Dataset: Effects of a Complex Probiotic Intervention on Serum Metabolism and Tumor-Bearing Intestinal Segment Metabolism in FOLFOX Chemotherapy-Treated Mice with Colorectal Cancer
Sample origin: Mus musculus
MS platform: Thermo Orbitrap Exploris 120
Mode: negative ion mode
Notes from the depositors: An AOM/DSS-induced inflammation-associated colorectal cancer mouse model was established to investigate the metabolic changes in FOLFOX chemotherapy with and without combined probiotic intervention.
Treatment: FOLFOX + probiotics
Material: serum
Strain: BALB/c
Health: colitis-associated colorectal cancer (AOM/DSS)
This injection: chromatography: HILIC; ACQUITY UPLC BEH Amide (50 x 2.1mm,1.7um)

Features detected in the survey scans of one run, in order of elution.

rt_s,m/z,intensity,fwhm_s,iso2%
209,895.841,3.2e4,4,-
209,119.035,3.2e4,8,-
209,337.093,5.7e4,3,-
209,146.957,3.1e4,7,-
209,760.854,3.1e4,6,-
209,234.975,2.7e4,22,-
210,717.399,3.6e4,7,-
210,694.423,3.0e4,8,-
210,1128.775,2.7e4,4,-
210,673.419,2.5e4,8,-
210,626.936,2.4e4,8,-
210,671.900,2.0e4,8,-
211,286.059,3.2e5,2,-
211,239.076,1.9e5,4,-
211,242.051,9.2e4,3,-
212,341.108,2.1e5,2,-
212,173.092,1.3e5,4,-
212,147.962,4.4e4,16,-
212,259.129,3.7e4,6,-
212,146.972,3.4e4,8,-
212,706.405,1.9e4,7,-
212,249.996,4.5e5,3,-
212,121.029,4.1e5,3,-
212,393.083,2.4e4,3,-
212,679.918,2.1e4,6,-
212,700.922,2.0e4,8,-
212,682.444,2.0e4,6,-
213,290.019,1.0e6,2,-
214,614.930,3.9e4,9,-
214,696.930,3.8e4,10,-
214,659.921,2.2e4,8,-
214,272.883,2.1e4,11,-
215,200.053,4.0e4,13,-
215,162.939,3.7e4,15,-
215,146.973,3.4e4,13,-
215,597.916,2.2e4,3,-
215,720.889,2.2e4,8,-
215,617.959,1.9e4,6,-
216,224.023,4.2e5,3,-
216,217.119,1.3e5,3,-
